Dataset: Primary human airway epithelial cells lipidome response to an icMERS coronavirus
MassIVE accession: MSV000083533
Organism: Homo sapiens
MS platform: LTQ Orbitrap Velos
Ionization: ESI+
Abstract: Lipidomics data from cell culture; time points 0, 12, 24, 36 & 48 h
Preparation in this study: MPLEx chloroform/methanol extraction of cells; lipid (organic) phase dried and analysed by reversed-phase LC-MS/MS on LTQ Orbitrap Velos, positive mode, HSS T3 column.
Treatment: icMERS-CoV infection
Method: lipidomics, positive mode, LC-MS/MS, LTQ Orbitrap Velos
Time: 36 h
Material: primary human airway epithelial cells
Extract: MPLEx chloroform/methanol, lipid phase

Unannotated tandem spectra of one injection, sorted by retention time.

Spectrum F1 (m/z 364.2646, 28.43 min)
Main peaks	244.2526,246.2511,346.3966
Other peaks	99.0719,120.1247,148.9446,171.1926,234.1037,247.1707,248.1396,265.2583,266.2165,305.2326,307.3138,308.3109,345.3318,347.2539

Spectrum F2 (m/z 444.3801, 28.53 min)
Main peaks	323.2391,325.4051,384.4009,426.3865,427.3084
Other peaks	188.1999,222.1467,233.2782,283.3034,310.2210,317.3287,318.2595,322.1520,326.2433,328.3096,338.3568,340.1872,341.0999,346.3942,356.3529,358.2858,359.3280,367.2546,370.2247,371.2451,381.4296,385.3254,386.4201,388.3113,399.3523,402.1152,407.4827,408.4500,409.3596,425.4422,428.3607

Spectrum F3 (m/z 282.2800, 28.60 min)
Main peaks	247.1825,265.2373
Other peaks	95.0804,114.0378,123.1077,139.1190,151.1078,156.1057,163.1648,165.0805,167.1448,170.1425,208.0388,209.2435,212.1652,226.1572,236.1078,240.1964,247.8611,264.2872

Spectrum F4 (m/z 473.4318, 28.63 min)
Main peaks	279.0507,353.0029,415.3170,417.1818,455.3411,456.2821
Other peaks	205.0398,207.1655,221.1644,223.1258,237.1332,250.2011,255.1005,269.2016,271.0888,309.2662,311.1646,312.3187,333.2504,335.2326,341.2063,343.2039,347.3073,351.2419,355.2745,369.2702,385.2216,388.3001,399.3873,411.2728,413.3513,414.4251,418.1913,437.3885,441.3665,454.3066

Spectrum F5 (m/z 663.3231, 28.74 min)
Main peaks	522.5206,607.5353,645.5496
Other peaks	184.0998,521.6944,551.4704,559.4897,565.3302,578.3636,600.5593,603.5372,605.5283,617.4939,619.2917,631.5462,644.7590,646.3900

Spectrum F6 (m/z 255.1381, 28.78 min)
Main peaks	195.1425,237.2139
Other peaks	139.1339,155.1305,167.1795,185.2040,193.1194,196.1451,197.1772,209.2487,213.2110,219.2729,236.2607,238.2822

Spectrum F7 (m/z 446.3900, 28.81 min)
Main peaks	324.2473,342.3014,428.3443,429.3320,430.1690
Other peaks	105.0318,106.0531,117.0700,167.2143,193.1555,194.1433,205.1773,206.1975,207.1268,208.1583,219.1860,220.2601,221.1675,222.1597,233.1805,234.1635,245.2657,247.2277,248.2187,309.2675,310.2556,323.2206,325.3078,326.2383,328.2523,341.2620,350.3109,367.4005,368.2864,386.4280,427.6955

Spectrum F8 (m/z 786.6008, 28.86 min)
Main peaks	184.0257,601.6202
Other peaks	504.5147,522.4510,701.4890,726.6372,727.5553,768.5972,769.3595

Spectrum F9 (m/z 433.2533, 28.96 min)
Main peaks	117.0503,207.1141,219.1184,311.2373,337.2019,355.2386,415.3226
Other peaks	105.0313,129.0437,131.0183,167.0669,181.0767,193.1821,195.0691,209.1152,211.1393,221.1270,225.1200,233.1242,235.1223,239.1313,245.0709,259.1547,295.2482,297.2170,309.2307,312.2903,313.2740,320.9178,322.9703,327.3059,329.2711,356.1237,377.2472,397.2937,416.2792

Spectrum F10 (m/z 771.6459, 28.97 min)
Main peaks	184.0734
Other peaks	91.0544,105.0337,106.8845,117.0698,124.9376,131.0858,155.0547,167.8459,185.0765,193.1015,205.0994,207.9966,282.0804,308.3247,341.2982,423.9666,426.5189,436.9369,465.2257,485.0455,487.2198,489.2416,572.8530,630.5626,644.9515,692.4799,711.3549

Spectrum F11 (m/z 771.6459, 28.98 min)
Main peaks	630.6881,711.5160,725.5854,753.5774,754.5665
Other peaks	184.0841,337.3416,429.2440,434.1203,488.2996,489.3602,529.0929,563.4512,599.6443,629.6553,633.5365,638.3120,651.4789,652.4561,653.4995,673.7943,683.5330,684.4172,686.3936,687.3539,696.0792,697.5625,700.0928,712.5364,715.1705,727.6150,728.5023,734.9204,735.6321,736.5787,762.8053

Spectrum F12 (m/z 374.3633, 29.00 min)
Main peaks	356.3681,357.3265
Other peaks	122.0330,246.1770,254.2520,255.2470,297.2241,314.2747,316.2622,330.3234,332.3799,338.3892,339.3815,342.1977

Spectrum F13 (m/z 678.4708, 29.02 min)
Main peaks	184.0532,661.5296
Other peaks	184.8875,276.1990,277.1452,537.5153,620.5516,660.5928

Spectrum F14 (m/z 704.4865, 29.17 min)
Main peaks	184.0481
Other peaks	185.1062,685.9725,686.6530,687.5231,695.4681,696.1779

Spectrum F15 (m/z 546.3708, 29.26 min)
Main peaks	442.2968,528.4825,529.4390
Other peaks	208.1141,209.1364,247.2890,326.9736,348.3363,372.2905,383.4437,403.2950,406.4888,434.4368,441.3902,443.2566,456.4968,459.4980,461.3473,465.7316,483.3058,484.4912,485.5356,486.4727,487.3560,488.4139,489.2382,493.4685,500.1947,501.6885,502.5534,503.4884,510.5918,511.5078,514.4826,527.8676,530.2717

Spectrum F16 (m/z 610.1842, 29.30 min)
Main peaks	149.0449,221.0843,239.0949,281.0512,285.0098,299.0619,344.9765,355.0700,400.9847,418.9956
Other peaks	117.0698,147.0658,167.0555,225.0429,266.9988,268.9782,326.9654,339.0384,359.0280,415.0363

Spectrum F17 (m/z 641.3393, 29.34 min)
Main peaks	193.0685,295.2412,313.1593,399.2017,401.2500,501.3473,503.3224,521.3588,623.5056
Other peaks	167.0738,191.0416,209.1704,297.2375,309.1877,311.1517,321.2717,341.2433,397.2570,417.2513,423.3698,425.4175,517.5734,519.3843,537.4039,539.5113,542.6201,543.5234,556.4058,563.3442,581.3458,583.4822,585.4316,595.6499,605.4268,622.8198,624.6064

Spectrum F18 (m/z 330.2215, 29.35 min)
Main peaks	330.2218
Other peaks	95.0857,209.0965,210.0995,282.3174,294.3152,312.3265

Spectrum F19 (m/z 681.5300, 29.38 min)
Main peaks	133.0860,184.0736,510.3696,594.4268
Other peaks	102.0676,102.1277,103.8982,110.8935,114.9181,117.0699,117.0907,124.0805,131.0703,140.0421,161.1171,177.1123,185.0771,186.0771,187.0809,193.1009,199.1253,336.1399,353.1482,386.6521,473.0063,507.7917,543.2664,574.3909,588.3149,605.2244

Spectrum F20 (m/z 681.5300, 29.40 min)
Main peaks	594.4909,663.4785,673.0189
Other peaks	184.1169,399.7528,547.1784,561.6237,583.5693,596.2333,607.5481,619.7880,621.0457,622.2175,623.5132,651.2969,664.5109,673.6968

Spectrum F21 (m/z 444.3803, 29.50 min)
Main peaks	311.2056,324.2888,325.3710,384.3329,409.2731,426.3034,427.2567
Other peaks	117.0791,131.0810,180.1225,193.2468,207.1492,219.1862,233.1441,271.1933,309.3057,318.2691,323.3211,326.1432,338.2435,339.3399,340.2455,347.3397,357.2584,359.2672,366.2398,367.2931,372.3866,381.3289,386.3386,387.2390,388.3179,403.2846,412.4330,416.3978,429.1325

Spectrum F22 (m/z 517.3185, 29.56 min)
Main peaks	321.1775,323.1877,499.3344
Other peaks	117.0354,309.3036,322.0349,323.9515,377.3420,391.2715,395.2952,397.3578,432.3278,439.3441,443.3426,457.4529,459.3950,471.3762,481.3177,500.4106

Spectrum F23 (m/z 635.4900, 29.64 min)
Main peaks	617.4043,618.4255,626.9876
Other peaks	173.0080,231.1946,233.1358,289.2431,291.2233,298.7175,347.2681,356.7290,385.7723,405.3297,413.3086,414.9843,441.2428,473.0721,494.5267,501.7317,502.8987,505.3891,515.2511,531.0008,547.3854,550.3218,556.3931,557.4447,559.5485,561.4118,573.4421,575.4586,577.4388,589.6586,591.4148,599.5118,603.4249

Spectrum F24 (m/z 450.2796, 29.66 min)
Main peaks	207.0785,415.1967,432.4034,433.2943
Other peaks	117.1039,129.0990,295.2714,337.2107,390.3058,391.3765,431.3615,434.3860

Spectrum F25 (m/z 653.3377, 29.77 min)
Main peaks	597.3531,635.4919
Other peaks	207.0217,227.2157,255.0565,309.2230,311.0901,353.3245,367.3425,385.2359,391.2461,397.3053,447.1903,455.3318,531.5803,533.3576,541.3346,565.4413,568.3243,579.5169,593.3942,594.5374,595.5516,598.3505,609.2872,621.4543,634.5498,636.5210

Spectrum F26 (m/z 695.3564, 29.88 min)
Main peaks	102.1278,695.3559
Other peaks	91.0533,95.0856,123.0414,146.9816,184.0732,193.1000,506.3528

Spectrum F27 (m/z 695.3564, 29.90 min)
Main peaks	387.1262,571.5837,575.4440,594.5326,597.6155,610.2817,635.5979,636.5341,637.3849,676.6967,677.4976,678.4937
Other peaks	184.1490,349.2743,359.1180,425.1357,438.2782,463.3582,557.4894,559.3850,563.4576,565.3767,570.6343,573.4868,591.5159,595.3266,596.5563,598.6807,601.8096,607.4046,608.3774,632.3791,634.6339,658.6975,659.3572,663.6414

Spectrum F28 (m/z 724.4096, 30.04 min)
Main peaks	603.6360,625.6288,626.6676,639.4796,706.6100,707.5688
Other peaks	353.3097,386.3140,393.4436,535.5646,539.5465,574.6144,578.5534,589.4182,599.6582,600.6816,604.7344,606.6147,609.5582,623.4387,636.4696,637.4608,640.2888,641.3474,647.5175,661.3927,664.5798,665.6322,666.5155,671.6229,678.6133,679.5094,681.6313,689.2755,692.9720,705.5642

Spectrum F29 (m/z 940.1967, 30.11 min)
Main peaks	566.2427
Other peaks	340.0148,565.4580,584.2266,852.7570,853.7861,854.5925,855.6718,882.8550,921.8145,923.1204

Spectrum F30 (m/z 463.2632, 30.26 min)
Main peaks	117.0402,193.0914,255.1497,269.1559,297.1895,385.2700,407.2566,445.4418,446.3197
Other peaks	167.0572,181.1507,199.1940,219.1777,225.2385,247.2925,251.3134,253.2981,270.0032,271.1808,303.1021,329.2255,341.3534,351.3723,359.3376,361.4073,375.4537,402.6964,403.4496,405.3246,417.4483,419.4099,421.2000,427.1878,428.3027,435.4153,444.5299
